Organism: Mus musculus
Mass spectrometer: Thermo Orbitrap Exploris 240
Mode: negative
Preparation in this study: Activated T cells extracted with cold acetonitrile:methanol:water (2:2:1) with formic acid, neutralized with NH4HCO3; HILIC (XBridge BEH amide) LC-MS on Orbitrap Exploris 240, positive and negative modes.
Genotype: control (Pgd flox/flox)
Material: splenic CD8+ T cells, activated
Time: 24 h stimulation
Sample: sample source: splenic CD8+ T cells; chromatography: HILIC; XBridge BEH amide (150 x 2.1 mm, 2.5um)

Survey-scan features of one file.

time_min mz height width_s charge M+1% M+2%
11.56 195.051 1.4e5 13 1 9 -
11.56 227.693 5.8e4 11 - - -
11.56 367.092 3.0e4 7 - - -
11.58 283.030 8.7e4 43 - - -
11.61 295.067 1.6e5 9 1 11 22
11.63 175.047 2.5e5 5 1 4 -
11.63 173.003 3.6e4 15 - - -
11.63 361.006 2.7e4 10 - - -
11.63 197.007 2.6e4 8 - - -
11.66 132.042 3.5e5 7 1 2 -
11.66 99.045 1.3e5 10 - - -
11.66 238.093 1.1e5 21 - - -
11.66 86.025 4.0e4 20 - - -
11.66 286.060 3.7e4 11 - - -
11.69 257.051 5.6e4 9 - - -
11.69 136.997 3.3e4 9 - - -
11.69 89.035 3.2e4 9 - - -
11.78 290.089 1.4e5 21 1 10 -
11.78 157.051 3.9e4 15 - - -
11.81 188.940 1.3e5 10 - - -
11.88 218.067 1.8e5 10 1 8 -
11.94 125.900 1.9e5 28 - - -
11.94 302.046 1.8e5 11 1 12 4
11.94 208.935 3.7e4 52 - - -
11.94 167.997 2.8e4 22 - - -
12.04 172.958 6.1e5 25 - - -
12.04 94.981 5.4e5 26 - - -
12.04 116.929 1.9e5 30 - - -
12.04 188.940 1.6e5 14 - - -
12.04 204.971 1.2e5 21 1 3 -
12.07 286.974 2.7e4 35 - - -
12.11 94.981 5.4e5 9 - - -
12.11 181.010 1.1e5 44 1 3 -
12.11 270.943 5.9e4 36 - - -
12.11 162.960 2.9e4 38 - - -
12.14 228.932 8.8e4 35 - - -
12.14 246.981 5.6e4 40 - - -
12.18 117.020 2.2e5 15 - - -
12.18 196.994 1.9e5 75 - - -
12.18 232.979 4.8e4 46 - - -
12.18 144.976 4.2e4 31 - - -
12.18 294.904 3.8e4 31 - - -
12.22 123.902 2.5e5 11 - - -
12.22 116.929 2.2e5 11 - - -
12.22 125.900 1.9e5 11 - - -
12.22 188.940 1.8e5 11 - - -
12.22 204.913 6.1e4 38 - - -
12.25 188.057 1.8e5 6 1 10 -
12.25 131.035 9.7e4 15 - - -
12.25 173.958 6.3e4 44 1 12 -
12.25 100.986 4.1e4 48 - - -
12.25 174.955 4.0e4 46 - - -
12.25 176.984 3.7e4 79 - - -
12.29 94.981 5.3e5 9 - - -
12.29 232.925 5.4e4 48 - - -
12.32 188.057 3.1e5 8 1 6 -
12.36 125.900 2.1e5 10 - - -
12.36 73.030 1.4e5 17 - - -
12.36 195.906 1.4e5 45 1 8 -
12.36 272.883 1.0e5 38 - - -
12.36 154.948 9.9e4 72 - - -
12.36 192.911 4.0e4 46 - - -
12.39 116.929 3.8e5 39 - - -
12.39 190.016 1.4e5 16 - - -
12.39 308.099 1.2e5 19 1 14 -
12.39 253.969 6.8e4 16 - - -
12.39 230.008 6.3e4 16 - - -
12.39 295.980 3.0e4 14 - - -
12.39 191.995 3.0e4 13 - - -
12.39 213.977 2.7e4 18 - - -
12.39 319.941 2.7e4 15 - - -
12.42 239.014 1.5e5 14 - - -
12.42 148.005 8.1e4 14 - - -
12.42 288.076 4.5e4 16 - - -
12.42 359.123 4.3e4 14 - - -
12.42 211.082 3.8e4 18 - - -
12.42 95.980 3.2e4 90 - - -
12.42 279.006 3.2e4 14 - - -
12.45 117.022 1.3e5 12 - - -
12.45 117.022 1.2e5 10 - - -
12.45 221.004 1.2e5 12 - - -
12.45 76.970 1.0e5 15 - - -
12.45 139.001 1.0e5 10 - - -
12.45 202.079 9.6e4 14 1 17 -
12.45 270.003 8.0e4 9 - - -
12.45 244.965 6.2e4 14 - - -
12.45 199.022 3.7e4 10 - - -
12.45 117.024 3.2e4 9 - - -
12.45 344.977 3.1e4 14 - - -
12.48 99.009 3.9e5 10 1 2 -
12.48 295.043 2.4e5 23 1 8 7
12.48 155.002 2.3e5 298 - - -
12.48 281.978 1.6e5 16 - - -
12.48 248.021 1.1e5 9 - - -
12.48 216.945 1.0e5 10 - - -
12.48 257.028 5.8e4 9 - - -
12.48 641.091 4.1e4 12 1 33 -
12.48 317.025 2.9e4 17 - - -
12.51 88.040 4.4e5 7 - - -
12.51 324.025 4.1e4 15 - - -
